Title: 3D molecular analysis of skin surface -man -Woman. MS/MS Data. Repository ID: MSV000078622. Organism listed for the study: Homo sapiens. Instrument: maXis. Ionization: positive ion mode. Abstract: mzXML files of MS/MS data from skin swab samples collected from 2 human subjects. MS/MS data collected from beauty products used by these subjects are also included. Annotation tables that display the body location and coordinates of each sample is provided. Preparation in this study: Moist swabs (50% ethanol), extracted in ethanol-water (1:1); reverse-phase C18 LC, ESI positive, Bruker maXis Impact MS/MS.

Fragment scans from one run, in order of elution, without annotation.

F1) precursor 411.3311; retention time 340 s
127.9037 62
133.0353 90
182.8827 60
195.0944 76
253.1879 62
259.0981 69
275.0920 67
285.1252 97
311.1170 79
353.0349 88
369.1674 71
369.9937 69
389.7349 100
393.2387 62

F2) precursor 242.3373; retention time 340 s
75.0035 100
85.0645 36
126.9537 66
157.0893 54
161.9772 79
183.0334 93
183.0980 70
183.1923 34
194.0813 52
199.9742 75
203.1805 63
225.2205 61
227.1566 70
239.0058 79

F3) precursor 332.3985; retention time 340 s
90.9946 64
106.0526 81
106.0935 20
119.0828 50
120.9158 25
186.1259 67
235.1212 17
238.2220 53
275.9507 23
298.1486 100
301.0346 50
315.8360 30

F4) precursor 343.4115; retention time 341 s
98.0601 31
123.0408 17
152.1781 20
161.0215 19
241.1485 17
255.2323 35
264.0022 23
281.9324 20
282.1863 23
282.2790 100
283.2796 32
290.1567 19
326.3000 19
341.2391 29

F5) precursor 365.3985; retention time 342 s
126.8930 79
172.1420 79
184.0414 83
196.1211 77
250.1479 62
281.2943 66
307.7446 72
320.2321 64
321.1193 72
325.0211 100
337.3136 77
345.8782 72
363.1818 77
363.2577 79

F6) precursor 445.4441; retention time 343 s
91.0553 96
97.0303 83
135.0786 87
178.9538 74
207.1761 74
279.1859 77
292.8741 100
298.1143 85
307.0015 81
325.0247 83
345.0794 75
347.1190 83
392.0950 94
438.7299 77

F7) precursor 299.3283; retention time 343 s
98.0659 40
117.0935 47
123.1180 38
193.1564 45
196.8853 40
206.2035 49
219.1170 52
249.1576 59
253.1022 100
257.2596 42
259.0210 44
264.9046 43
281.0140 36
284.2941 36

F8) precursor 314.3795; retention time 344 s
179.0230 21
194.1144 24
205.1961 26
223.0606 24
223.1676 27
227.0365 26
257.2117 22
259.0786 22
261.2996 24
291.1299 34
292.1595 30
296.2920 100
297.2925 28
298.3098 24

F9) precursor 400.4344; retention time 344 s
135.0046 45
155.1054 42
176.9604 54
182.9848 58
223.0963 49
255.0813 43
273.0988 41
277.0191 57
281.2421 100
282.2462 44
322.0399 53
343.9532 59
359.0114 60
360.1546 50

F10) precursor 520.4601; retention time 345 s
104.1038 100
117.8592 56
124.9965 60
126.0049 59
184.0728 57
259.1078 59
323.2269 54
381.2306 56
434.0171 56
499.7025 58
502.3213 70
507.4983 67
508.0053 64
517.2404 60

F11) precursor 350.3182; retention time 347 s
122.0277 32
125.0263 28
130.9984 38
138.0994 27
140.0365 100
141.0400 32
149.9357 23
160.1380 31
218.9523 27
283.1330 36
290.1499 25
308.2827 21
311.1646 25
319.1012 32

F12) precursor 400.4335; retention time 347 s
99.0458 53
119.0220 67
120.1012 67
174.9732 69
184.0065 91
247.9157 49
281.2412 49
282.2568 100
308.9783 55
309.1462 49
332.0795 72
332.1085 61
335.8830 67
379.2285 65

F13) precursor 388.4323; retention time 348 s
102.0905 44
160.0282 53
166.7986 60
209.1052 48
269.2519 100
270.2529 41
291.1335 47
329.1849 37
333.2442 70
366.7552 41
371.2347 37
371.2730 48
373.2347 37
382.8249 64

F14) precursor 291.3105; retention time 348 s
107.0528 50
109.1026 31
142.1195 27
144.1023 62
160.1333 100
161.1362 33
183.0442 34
189.1594 36
206.1979 42
249.1421 28
253.1846 36
272.9642 29
273.2158 40
289.0827 37

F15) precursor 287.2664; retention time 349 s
116.1095 27
118.0212 20
138.0058 27
156.9497 25
163.0095 21
244.9981 10
247.1017 25
249.1892 20
258.0934 32
273.1516 33
285.2729 100

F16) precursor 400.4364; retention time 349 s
163.0018 71
217.1012 66
228.0421 98
229.0166 84
229.1552 71
232.1104 100
267.0237 69
278.1198 77
282.2771 74
299.3178 63
318.8487 71
338.1548 77
343.1750 84
354.1721 95

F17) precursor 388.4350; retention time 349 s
149.0233 43
161.0239 65
169.0237 43
255.0083 42
256.9534 53
260.0180 48
269.2426 42
316.9578 41
341.1948 43
347.1514 45
356.2534 49
363.9863 44
386.2115 48
386.3210 100

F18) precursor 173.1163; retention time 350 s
107.0713 87
111.1027 84
116.9911 100
130.9641 80
131.9679 89
132.0022 58
133.1064 80
149.9355 82
152.9571 91
154.9668 100
156.0660 80
156.1008 89
156.9721 89
158.0033 87

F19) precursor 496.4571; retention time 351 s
121.1106 74
184.0703 100
274.1817 83
333.2950 49
362.9961 73
413.8618 56
437.1103 51
446.1714 64
453.2094 94
453.8958 58
458.2343 58
464.3024 73
484.8252 62
494.4231 62

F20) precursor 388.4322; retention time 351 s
109.0693 24
131.0074 18
133.1110 17
149.0285 19
209.1598 24
243.0306 23
269.2459 100
289.2691 22
306.2107 25
309.0305 17
320.9768 24
363.1326 21
386.1996 23
386.2387 21

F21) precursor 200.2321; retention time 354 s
99.0021 54
128.1062 44
128.9499 100
137.8398 57
141.9297 44
147.1178 45
158.9606 44
170.0833 29
185.0388 52
187.1070 37

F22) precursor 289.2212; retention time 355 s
135.0045 43
140.0773 54
142.1241 63
144.0988 52
158.1107 43
159.0227 54
206.1091 46
207.0041 56
207.0328 39
233.0926 67
273.2141 100
284.0942 55
287.0868 43
289.2254 47

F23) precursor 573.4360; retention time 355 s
149.9939 31
227.9487 26
232.1283 32
234.9653 22
238.0866 23
253.1431 24
282.2694 25
286.1874 22
313.2715 100
314.2758 44
393.2579 24
549.3310 26
549.9747 26
570.8214 29

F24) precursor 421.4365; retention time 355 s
131.0072 67
253.0862 69
265.1409 80
320.2996 94
339.1393 80
348.9673 86
351.1824 90
363.3409 67
364.9850 69
375.9646 76
376.2270 76
381.2221 76
397.1779 100
419.1851 94

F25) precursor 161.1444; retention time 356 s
101.9537 100
105.9213 57
111.0355 11
117.0116 45
121.0842 42
141.9557 85
144.9944 28
146.0876 79

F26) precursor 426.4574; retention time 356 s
127.0790 74
179.1081 73
229.9205 62
236.9243 61
266.1884 58
271.1685 71
288.9203 74
307.1860 68
307.2737 77
379.2471 64
407.2896 71
423.9607 100
424.2417 74
424.2926 70

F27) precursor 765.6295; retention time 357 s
107.8652 75
147.1104 57
203.9892 67
245.1472 59
315.0049 62
379.2006 61
505.3348 67
577.3131 61
589.3378 57
644.4012 64
661.3613 72
703.2577 100
727.3583 64
761.0313 61

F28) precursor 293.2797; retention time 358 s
112.1430 26
135.1153 23
142.1239 22
145.8986 26
160.1329 100
196.9296 30
197.0776 19
209.1536 26
214.9046 30
219.2138 24
232.9958 23
236.1224 18
273.2134 26
291.2244 20

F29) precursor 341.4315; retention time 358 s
205.1701 42
216.1724 35
228.2309 35
243.8807 50
257.3102 27
258.9117 35
270.9848 28
283.2829 53
296.2939 100
297.2917 38
301.0787 32
326.0401 32
333.2434 44
339.1169 31

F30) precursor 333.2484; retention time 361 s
125.0997 22
203.1436 15
227.0726 20
227.9309 2
236.8941 5
253.2146 100
253.7738 7
254.2153 23
285.0780 22
289.1575 18
290.1430 19
295.2012 18
331.1988 18
333.2515 25

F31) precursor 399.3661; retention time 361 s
118.0709 54
136.9257 42
291.2727 49
293.8456 43
296.2953 100
318.1953 49
327.1628 51
339.0335 41
356.1483 54
356.1726 42
357.1388 70
358.1564 36
387.6753 51
397.3291 42

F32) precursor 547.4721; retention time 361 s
123.0827 28
136.0517 37
194.0618 25
291.1912 29
336.9667 27
344.0676 26
387.2014 31
397.2418 24
419.1978 25
452.9088 28
458.8735 27
544.3278 29
545.3436 100
545.4399 28

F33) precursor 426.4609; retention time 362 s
151.9057 89
238.9073 70
239.1072 72
254.1987 74
291.2285 94
307.2598 83
322.3092 91
323.3375 89
346.1190 67
350.1396 67
351.2388 76
357.1667 96
383.1480 85
385.2502 100

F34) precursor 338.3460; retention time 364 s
214.9136 60
215.0099 80
227.1293 100
247.8026 20
253.1622 80
272.9178 75
281.1407 71
291.1977 71
302.9706 76
306.0260 71
317.7834 56
334.2726 22

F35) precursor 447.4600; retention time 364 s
129.9890 18
171.1227 23
190.2033 18
259.1394 20
266.9942 17
270.2029 18
285.1517 18
286.1404 18
351.1266 20
365.1067 22
373.9881 19
406.1462 19
428.1830 18
445.3092 100

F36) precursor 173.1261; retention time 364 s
99.8929 75
130.0071 34
133.0764 61
143.9422 85
148.0193 39
158.1232 91
171.0629 100
171.0965 84
171.1461 48

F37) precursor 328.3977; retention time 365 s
101.0638 16
135.0000 23
197.1199 18
240.9938 14
271.1656 21
272.1363 16
280.2908 15
286.2819 15
292.2990 15
293.2046 17
297.0432 21
298.0729 21
310.3070 100
311.3105 36

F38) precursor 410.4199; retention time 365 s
149.0961 63
188.0799 46
198.0821 60
213.0336 49
264.2671 47
295.2661 42
338.3853 54
355.1501 46
370.7249 62
371.1579 100
372.1591 41
373.2077 41
380.0850 59
388.2828 52

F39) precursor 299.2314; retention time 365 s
109.1005 78
135.0023 82
161.0895 82
205.0024 88
218.2167 63
238.0008 59
240.2531 84
251.2065 78
257.2437 80
267.9739 73
281.2477 59
283.1696 90
297.1564 61
297.2387 100

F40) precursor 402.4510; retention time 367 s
91.0572 90
144.1070 71
158.0383 81
189.1264 95
283.2636 67
284.2621 59
297.9079 62
332.9463 66
333.6764 91
336.8788 100
341.2057 60
387.2913 88
396.7104 91
397.1464 59

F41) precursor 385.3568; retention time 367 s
101.0577 100
111.0817 76
112.1348 83
173.0805 85
196.0932 87
211.0604 80
245.0696 89
263.1943 83
269.2386 80
279.2224 70
298.1759 87
322.0114 91
353.8688 83
383.2087 85

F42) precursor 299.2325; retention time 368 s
152.0578 82
168.9435 84
173.1591 60
240.9688 69
241.1669 53
257.0810 93
257.2594 100
258.2404 24
261.2258 71
280.1476 95

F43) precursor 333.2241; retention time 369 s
95.0841 80
142.9104 41
146.9007 61
176.8890 66
189.1100 46
240.9968 48
294.2275 100
303.8025 59
325.3799 48
331.1189 75
331.1841 74

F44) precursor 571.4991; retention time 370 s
167.1070 70
229.1430 66
234.0179 63
295.2455 66
352.2387 81
384.8127 79
399.2428 67
448.8989 64
501.4291 86
539.3876 66
557.3349 89
563.8171 70
568.8174 94
569.3236 100

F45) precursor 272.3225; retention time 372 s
92.0127 44
167.1430 39
176.9736 35
181.1189 35
210.1969 43
213.1206 57
219.2111 48
230.8810 44
238.2217 35
241.0153 51
254.2492 42
255.1256 46
255.2418 100
270.3043 38

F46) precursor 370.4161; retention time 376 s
127.0768 50
135.0046 40
210.8349 58
226.0811 47
249.1889 50
283.2595 40
290.3020 54
298.2067 57
310.3102 100
311.3059 43
318.7028 49
324.1965 57
355.2699 46
368.2025 57

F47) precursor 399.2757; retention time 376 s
143.8157 55
179.1026 71
199.0661 55
202.8939 51
247.0045 46
262.8747 58
283.1628 52
283.2600 100
299.1627 50
305.0800 57
328.9355 56
341.2386 51
383.2684 46
397.3059 60

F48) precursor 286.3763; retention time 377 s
84.9525 66
123.1135 59
132.8885 65
132.9778 84
154.1380 100
170.1740 65
207.0987 75
208.8519 59
211.2020 56
215.0624 59
218.9196 63
245.2720 56
254.0780 60
262.1396 66

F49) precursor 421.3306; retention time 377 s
133.0673 64
140.0350 59
146.9826 66
161.0894 56
228.0569 61
228.1921 54
281.3109 100
283.9601 56
321.1584 74
353.0195 53
366.1301 54
401.1652 54
403.2122 56
418.7087 63

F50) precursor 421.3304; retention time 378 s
200.1174 8
256.0927 10
298.1242 10
321.1441 11
341.2647 100
342.2693 39
343.2663 8
350.0946 8
354.1681 9
355.2473 8
365.1400 13
378.0819 8
381.1445 8
397.1859 8

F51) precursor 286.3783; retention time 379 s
105.0304 75
109.1046 85
144.1045 18
159.8820 100
165.1272 75
169.1270 67
172.0349 76
192.7859 56
202.1888 82
240.9133 96
256.2520 58
262.9973 87
268.3027 89

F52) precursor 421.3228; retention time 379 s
81.9266 4
139.0526 4
199.2348 3
214.8992 5
239.8462 4
320.0044 4
322.9834 3
341.2663 100
341.3376 5
342.2685 17
393.3293 4
401.8492 3
405.2608 4
419.7520 3

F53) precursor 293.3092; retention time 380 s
94.0721 33
120.8939 35
121.9814 29
142.1242 46
160.1306 100
160.1565 30
181.1217 28
207.0530 36
244.1828 38
264.1022 37
267.9088 42
277.9605 31
291.1313 31
291.2421 43

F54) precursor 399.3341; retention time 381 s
118.0925 9
133.0834 12
152.0896 9
170.0910 13
213.2223 9
231.2259 10
256.1501 13
257.2499 11
283.2566 10
293.2113 10
309.1773 11
319.2851 100
320.2877 15
321.2869 8

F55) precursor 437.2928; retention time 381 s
195.0692 72
241.1451 69
242.1472 74
259.2388 69
269.1770 78
274.0136 62
295.2283 81
309.2088 81
357.1815 95
371.1632 86
372.1627 69
376.9918 100
377.8886 60
381.2495 72

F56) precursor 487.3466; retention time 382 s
209.1194 56
217.1010 61
255.0081 58
265.0276 53
329.0943 53
345.6931 73
349.3058 100
383.1489 59
406.1743 62
442.1917 85
469.8006 63
485.2850 61
485.3223 65
485.3531 59

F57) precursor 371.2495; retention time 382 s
109.1025 31
111.9789 41
145.1166 30
182.1620 29
233.7348 32
241.2161 27
250.1195 27
268.2604 26
283.2574 100
284.2689 31
285.9822 29
310.3043 29
353.2887 29
360.1998 35

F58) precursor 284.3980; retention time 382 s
92.0566 68
113.1336 86
149.1325 74
160.0985 22
200.8668 30
256.8383 100
268.2995 100
278.1863 82

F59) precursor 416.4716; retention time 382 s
133.0604 46
140.1386 53
187.1450 47
271.8965 41
297.2793 100
300.1684 53
306.8933 48
319.2856 58
329.3759 49
333.1409 47
334.7020 42
351.1445 45
368.2233 51
371.2304 64

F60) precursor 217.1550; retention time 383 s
99.9586 100
151.9791 91
168.0626 91
177.1510 98
